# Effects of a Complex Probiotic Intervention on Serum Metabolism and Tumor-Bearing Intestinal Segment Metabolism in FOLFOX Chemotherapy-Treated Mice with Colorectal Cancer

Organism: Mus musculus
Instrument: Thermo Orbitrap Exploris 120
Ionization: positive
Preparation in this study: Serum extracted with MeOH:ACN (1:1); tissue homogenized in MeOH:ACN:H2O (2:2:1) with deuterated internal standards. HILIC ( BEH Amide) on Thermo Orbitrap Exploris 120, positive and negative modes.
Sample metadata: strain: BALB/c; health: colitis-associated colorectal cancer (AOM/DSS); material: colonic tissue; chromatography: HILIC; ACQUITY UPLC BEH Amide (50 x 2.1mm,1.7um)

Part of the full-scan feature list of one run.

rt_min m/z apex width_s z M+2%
3.93 221.077 3.9e5 3 - -
3.93 381.213 2.9e5 7 - -
3.93 188.092 2.5e5 3 - -
3.93 341.973 2.4e5 4 - -
3.93 102.128 2.3e5 48 - -
3.94 401.061 3.1e6 2 - -
3.94 249.119 3.0e6 4 1 -
3.94 355.092 2.1e6 3 1 -
3.94 290.207 1.6e6 4 1 -
3.94 231.109 1.2e6 4 - -
3.94 423.043 1.2e6 3 - -
3.94 228.027 6.7e5 4 - -
3.94 377.074 6.3e5 3 - -
3.94 417.209 6.3e5 3 - -
3.94 343.234 5.5e5 5 - -
3.94 272.124 4.8e5 3 - -
3.94 244.140 3.7e5 4 - -
3.94 331.111 3.4e5 4 - -
3.94 312.192 3.1e5 4 - -
3.94 309.129 3.0e5 4 - -
3.94 545.286 3.0e5 4 - -
3.94 222.097 2.9e5 3 - -
3.94 374.240 2.6e5 5 - -
3.94 360.162 2.3e5 3 - -
3.96 177.033 2.2e6 5 1 -
3.96 345.084 2.2e6 5 1 11
3.96 447.220 1.4e6 3 1 -
3.96 300.155 9.8e5 5 1 -
3.96 323.102 7.8e5 5 - -
3.96 361.058 7.1e5 4 - -
3.96 302.135 7.0e5 3 - -
3.96 286.139 6.3e5 4 - -
3.96 391.194 4.9e5 3 - -
3.96 349.100 4.7e5 3 - -
3.96 250.009 4.5e5 4 - -
3.96 402.210 4.0e5 3 - -
3.96 317.182 3.1e5 4 - -
3.96 210.133 3.1e5 7 - -
3.96 288.065 3.0e5 7 - -
3.96 826.442 2.7e5 3 2 -
3.96 601.306 2.7e5 3 - -
3.97 430.704 3.3e6 3 2 -
3.97 303.177 2.9e6 3 - -
3.97 262.176 2.7e6 3 - -
3.97 303.130 1.2e6 3 - -
3.97 205.082 1.2e6 7 - -
3.97 343.209 9.8e5 5 - -
3.97 271.104 8.0e5 5 - -
3.97 209.128 6.3e5 3 - -
3.97 181.028 5.2e5 46 - -
3.97 146.980 5.2e5 49 - -
3.97 329.171 4.8e5 4 - -
3.97 427.205 4.6e5 3 - -
3.97 1042.021 4.4e5 3 - -
3.97 367.066 4.1e5 3 - -
3.97 289.187 3.4e5 3 - -
3.97 418.241 3.3e5 5 - -
3.97 203.114 2.5e5 2 - -
3.97 247.153 2.4e5 3 - -
3.97 411.224 2.4e5 7 - -
3.98 266.160 1.6e6 5 1 -
3.98 140.002 6.1e5 48 - -
3.98 191.139 4.3e5 6 - -
3.98 591.276 3.9e5 4 2 -
3.98 340.198 3.9e5 3 - -
3.98 373.219 3.7e5 5 - -
3.98 285.145 3.3e5 3 - -
3.98 343.186 3.3e5 3 - -
3.98 288.130 3.1e5 5 - -
3.98 124.024 2.9e5 47 - -
3.99 317.193 1.9e6 3 - -
3.99 227.114 1.4e6 3 - -
3.99 374.203 8.9e5 3 - -
3.99 284.085 8.5e5 3 - -
3.99 367.198 7.7e5 7 1 -
3.99 244.093 7.4e5 3 - -
3.99 403.230 4.6e5 3 - -
3.99 245.124 3.8e5 3 - -
3.99 248.088 3.6e5 3 - -
3.99 270.070 3.0e5 2 - -
3.99 300.059 2.8e5 5 - -
3.99 227.065 2.6e5 3 - -
4.00 280.139 1.6e6 9 1 -
4.00 274.103 1.5e6 4 1 -
4.00 503.257 5.4e5 3 - -
4.00 521.101 5.2e5 3 - -
4.00 306.129 4.7e5 5 - -
4.00 315.155 4.3e5 3 - -
4.01 231.097 2.6e6 6 1 -
4.01 565.138 1.4e6 3 - -
4.01 142.938 1.4e6 4 - -
4.01 336.087 1.3e6 3 - -
4.01 262.888 9.5e5 3 - -
4.01 322.070 9.2e5 4 - -
4.01 278.862 7.5e5 3 - -
4.01 293.098 7.3e5 4 1 -
4.01 242.079 7.2e5 3 - -
4.01 258.124 4.2e5 7 - -
4.01 202.997 2.9e5 3 - -
4.01 310.113 2.7e5 8 - -
4.02 235.092 1.5e6 4 1 -
4.02 144.982 1.1e6 49 - -
4.02 247.093 7.3e5 3 - -
4.02 381.115 6.4e5 3 - -
4.02 158.912 5.8e5 4 - -
4.02 341.182 5.5e5 11 - -
4.02 312.111 3.9e5 12 - -
4.04 262.103 2.3e6 3 1 10
4.04 128.070 8.3e5 46 - -
4.04 272.088 7.5e5 6 - -
4.04 164.920 6.0e5 5 - -
4.04 236.149 4.9e5 5 - -
4.04 231.134 4.4e5 3 - -
4.04 282.118 4.0e5 8 - -
4.04 180.894 3.5e5 5 - -
4.04 191.066 3.1e5 3 - -
4.04 333.140 3.1e5 3 - -
4.04 150.058 2.9e5 53 - -
4.04 137.046 2.7e5 49 - -
4.04 373.171 2.7e5 3 - -
4.04 397.165 2.7e5 8 - -
4.05 248.160 1.2e6 13 - -
4.05 300.203 8.2e5 6 1 -
4.05 332.156 6.6e5 4 - -
4.05 433.204 3.8e5 3 - -
4.05 346.172 3.8e5 3 - -
4.05 414.246 3.0e5 5 - -
4.05 330.118 2.8e5 3 - -
4.05 219.097 2.7e5 3 - -
4.05 332.193 2.4e5 3 - -
4.05 403.194 2.3e5 4 - -
4.06 276.191 1.8e6 4 1 -
4.06 363.187 1.3e6 3 - -
4.06 275.135 9.9e5 3 - -
4.06 373.197 7.8e5 3 - -
4.06 404.213 3.2e5 3 - -
4.06 418.205 3.2e5 3 - -
4.06 278.160 2.6e5 5 - -
4.07 203.102 9.9e5 3 - -
4.07 261.119 9.0e5 3 - -
4.07 404.168 7.4e5 3 - -
4.07 110.071 7.3e5 27 - -
4.07 221.113 6.9e5 4 - -
4.07 430.193 6.9e5 3 - -
4.07 397.208 6.0e5 6 - -
4.07 411.745 5.4e5 8 2 -
4.07 488.235 3.7e5 3 - -
4.07 477.004 3.3e5 3 - -
4.07 594.300 2.4e5 5 - -
4.08 292.114 1.6e6 3 - -
4.08 379.038 1.5e6 3 - -
4.08 177.123 1.3e6 13 1 -
4.08 373.030 1.2e6 3 - -
4.08 395.012 7.9e5 3 - -
4.08 359.156 5.3e5 3 - -
4.08 359.204 4.9e5 10 - -
4.08 329.157 3.7e5 3 - -
4.08 351.158 3.1e5 7 - -
4.08 432.221 3.1e5 4 - -
4.08 587.315 2.5e5 3 - -
4.08 106.086 2.4e5 50 - -
4.08 387.199 2.4e5 3 - -
4.09 247.129 1.9e6 3 - -
4.09 324.059 1.3e6 5 1 -
4.10 346.041 5.4e5 5 - -
4.10 341.095 3.4e5 4 - -
4.10 432.702 2.5e5 3 - -
4.12 405.197 8.5e5 3 - -
4.12 492.242 5.9e5 3 - -
4.12 333.188 5.7e5 6 - -
4.12 250.645 5.1e5 3 - -
4.12 216.985 4.2e5 5 - -
4.12 239.150 3.3e5 5 - -
4.12 214.969 3.0e5 5 - -
4.12 112.050 2.9e5 7 - -
4.12 633.332 2.6e5 3 - -
4.13 114.066 2.7e6 50 - -
4.13 180.088 1.7e6 3 - -
4.13 568.139 1.2e6 4 1 10
4.13 416.225 1.1e6 5 1 -
4.13 343.197 5.4e5 3 - -
4.13 233.113 4.0e5 4 - -
4.13 626.308 3.9e5 3 - -
4.13 590.121 3.4e5 3 - -
4.13 550.128 2.6e5 3 - -
4.14 275.160 1.3e6 8 - -
4.14 345.213 3.4e5 9 - -
4.14 289.187 3.4e5 4 - -
4.14 517.237 2.5e5 3 - -
4.15 244.022 1.0e6 3 - -
4.15 568.184 9.8e5 3 1 -
4.15 315.080 8.1e5 4 - -
4.15 266.004 5.3e5 3 - -
4.15 375.199 4.4e5 3 - -
4.15 563.230 4.0e5 3 - -
4.15 584.159 3.4e5 4 - -
4.15 546.203 3.1e5 4 - -
4.16 290.146 3.3e6 5 1 3
4.16 188.176 1.7e6 26 - -
4.16 489.115 6.9e5 3 - -
4.16 313.064 5.4e5 3 - -
4.16 269.161 2.7e5 8 - -
4.17 420.163 3.1e6 3 1 -
4.17 374.215 1.9e6 5 1 -
4.17 247.094 1.6e6 7 - -
4.17 174.135 1.3e6 6 1 -
4.17 270.169 4.5e5 6 2 -
4.17 229.154 3.5e5 29 - -
4.17 405.210 3.3e5 5 - -
4.18 339.097 2.7e6 3 1 -
4.18 361.079 2.4e6 3 - -
4.18 377.053 8.9e5 3 - -
4.18 204.087 5.6e5 5 - -
4.18 274.990 3.3e5 10 - -
4.18 404.226 3.1e5 12 - -
4.18 383.061 3.1e5 3 - -
4.20 345.071 5.4e5 6 - -
4.20 245.149 5.2e5 5 - -
4.20 156.149 3.7e5 28 - -
4.20 544.284 3.4e5 4 - -
4.20 343.234 3.2e5 6 - -
4.20 357.225 2.7e5 10 - -
4.20 447.068 2.6e5 3 - -
4.20 428.176 2.3e5 3 - -
4.21 356.076 1.9e6 3 - -
4.21 378.058 6.2e5 3 - -
4.21 390.210 5.5e5 7 - -
4.21 323.169 3.4e5 3 - -
4.22 343.209 1.3e6 9 1 -
4.22 146.165 4.8e5 14 - -
4.22 372.224 3.4e5 4 - -
4.22 346.208 3.2e5 8 - -
4.22 532.284 2.4e5 5 - -
4.23 275.171 3.1e6 4 1 -
4.23 308.102 1.9e6 3 1 -
4.23 375.199 1.4e6 3 - -
4.23 324.046 8.4e5 6 - -
4.23 259.093 8.1e5 3 - -
4.23 407.229 5.9e5 5 1 -
4.23 302.064 5.6e5 6 - -
4.23 262.140 4.9e5 7 - -
4.23 527.159 4.5e5 5 1 -
4.23 258.144 3.8e5 6 - -
4.23 522.203 3.6e5 6 - -
4.23 305.182 2.6e5 10 - -
4.24 284.053 1.6e6 4 1 -
4.24 531.293 5.2e5 4 2 -
4.24 361.183 5.1e5 4 - -
4.25 289.162 3.3e6 4 1 3
4.25 72.081 1.3e6 24 - -
4.25 89.107 8.6e5 24 - -
4.25 362.203 6.9e5 4 - -
4.25 223.082 4.1e5 5 - -
4.25 140.093 3.9e5 8 - -
4.25 397.256 3.4e5 6 - -
4.25 503.258 3.2e5 3 - -
4.27 376.194 7.2e5 5 1 -
4.27 263.087 7.1e5 4 - -
4.27 374.156 6.4e5 3 - -
4.27 245.077 4.7e5 3 - -
4.27 432.222 3.8e5 3 - -
4.27 233.150 3.3e5 5 - -
4.27 484.117 2.6e5 3 - -
4.28 290.146 2.2e6 4 - -
4.28 314.121 4.7e5 6 - -
4.28 299.085 3.6e5 5 - -
4.29 340.081 4.3e5 4 - -
4.29 690.354 3.0e5 4 1 -
4.29 345.680 2.8e5 4 - -
4.29 246.181 2.5e5 8 - -
4.30 276.155 2.2e6 5 1 -
4.30 255.134 9.0e5 8 1 -
4.30 428.037 7.7e5 6 1 -
4.30 223.075 4.2e5 23 - -
4.30 347.193 2.6e5 5 - -
4.31 200.953 5.6e5 4 - -
4.31 247.140 4.9e5 7 - -
4.31 216.927 2.6e5 4 - -
4.31 480.280 2.4e5 3 - -
4.32 573.263 2.3e5 3 - -
4.34 225.123 2.5e6 6 1 -
4.34 204.134 2.3e6 6 1 -
4.34 574.809 1.4e6 4 2 -
4.34 239.139 5.2e5 8 1 -
4.34 219.005 4.2e5 5 - -
4.34 313.029 3.8e5 6 - -
4.34 346.183 2.4e5 8 - -
4.35 539.290 5.9e5 4 2 -
4.35 172.108 2.7e5 8 - -
4.35 249.144 2.3e5 7 - -
4.36 313.112 4.3e5 4 - -
4.36 388.219 3.8e5 4 1 -
4.36 532.284 2.3e5 6 - -
4.37 329.193 2.4e6 6 1 -
4.37 176.122 4.8e5 26 - -
4.38 262.176 1.2e6 4 1 -
4.38 261.156 1.1e6 3 - -
4.38 433.204 2.6e5 3 - -
4.39 530.764 2.6e5 3 2 -
4.41 427.095 1.4e6 8 1 8
4.41 457.252 4.8e5 4 1 -
4.41 488.258 4.5e5 3 - -
4.41 690.597 3.8e5 3 - -
4.41 449.077 3.1e5 6 - -
4.41 690.348 2.5e5 3 2 -
4.42 305.001 1.0e6 8 1 -
4.42 122.081 9.7e5 47 - -
4.42 399.144 8.8e5 6 1 -
4.42 320.975 6.9e5 8 - -
4.43 247.094 1.9e6 16 1 -
4.43 261.037 1.4e6 8 1 -
4.43 243.026 1.2e6 9 1 -
4.43 225.016 1.1e6 5 - -
4.43 278.063 1.0e6 5 - -
4.43 521.067 9.3e5 3 - -
4.43 298.993 7.9e5 5 - -
4.43 271.152 7.3e5 3 2 -
4.43 543.049 6.7e5 3 - -
4.43 205.118 5.8e5 5 - -
4.43 219.134 5.0e5 4 - -
4.43 127.039 4.1e5 4 - -
4.43 207.005 4.0e5 5 - -
4.43 315.080 4.0e5 9 - -
4.43 565.031 2.8e5 4 - -
4.44 170.058 7.6e5 8 - -
4.44 419.225 6.4e5 4 1 -
4.44 489.231 5.2e5 5 2 -
4.44 208.118 4.8e5 46 - -
4.44 402.979 4.2e5 4 - -
4.44 718.378 3.5e5 3 3 -
4.44 676.697 2.8e5 3 3 -
4.45 370.133 7.2e5 4 1 -
4.45 567.281 3.8e5 3 - -
4.45 518.268 3.7e5 4 - -
4.45 233.124 2.5e5 5 - -
4.46 235.092 8.9e5 12 - -
4.46 235.071 5.5e5 5 - -
4.46 346.690 2.9e5 5 2 -
4.47 584.133 1.4e6 3 - -
4.47 424.038 5.7e5 7 - -
4.47 315.203 3.3e5 13 - -
4.47 508.264 2.7e5 3 - -
4.47 312.192 2.7e5 5 - -
4.47 314.668 2.3e5 3 - -
4.48 402.056 1.3e6 6 1 -
4.48 244.165 8.8e5 7 1 -
4.48 433.215 4.3e5 5 - -
4.50 543.075 3.5e5 5 - -
4.50 517.742 3.2e5 4 2 -
4.50 185.990 3.2e5 8 - -
4.50 201.964 2.4e5 8 - -
4.51 338.076 1.3e6 3 1 -
4.51 187.144 4.8e5 5 - -
4.51 389.132 4.0e5 5 - -
4.51 387.089 3.7e5 9 - -
4.52 283.045 3.0e6 6 1 -
4.52 424.064 8.2e5 5 - -
4.52 302.164 7.1e5 4 2 -
4.52 220.003 5.3e5 7 - -
4.52 488.257 4.0e5 5 - -
4.52 446.047 3.5e5 5 - -
4.52 375.098 2.5e5 6 - -
4.52 400.225 2.5e5 2 - -
4.52 304.161 2.3e5 7 - -
4.52 498.254 2.3e5 5 2 -
4.53 605.310 1.6e6 4 2 -
4.53 164.008 1.5e6 7 - -
4.53 305.027 1.3e6 6 - -
4.53 293.098 6.0e5 12 - -
4.53 179.982 3.8e5 7 - -
4.53 327.009 2.6e5 6 - -
4.54 350.066 3.1e6 6 1 -
4.54 368.077 4.9e5 7 - -
4.54 1019.120 3.8e5 4 - -
4.54 283.967 3.0e5 9 - -
4.54 1019.406 2.7e5 6 - -
4.54 1018.832 2.5e5 7 - -
4.55 1019.263 4.2e5 5 - -
4.55 1018.978 3.9e5 4 - -
4.55 1188.807 2.5e5 3 - -
4.56 754.178 3.8e5 3 - -
4.56 601.335 3.4e5 7 1 -
4.56 582.164 2.8e5 3 - -
4.56 307.083 2.5e5 3 - -
4.57 388.160 4.6e5 11 - -
4.57 392.113 3.3e5 8 - -
4.57 174.112 3.2e5 10 - -
4.57 827.935 3.1e5 3 2 -
4.57 389.105 2.4e5 12 - -
4.59 694.715 9.1e5 3 3 -
4.59 763.906 7.3e5 3 - -
4.59 635.141 6.0e5 5 1 -
4.59 509.606 4.0e5 3 3 -
4.59 415.135 3.6e5 4 - -
4.59 681.048 2.4e5 3 - -
4.60 463.588 1.2e6 3 - -
4.60 455.155 5.3e5 5 - -
4.60 671.044 3.6e5 3 3 -
4.60 370.196 3.2e5 3 - -
4.60 433.562 2.3e5 5 - -
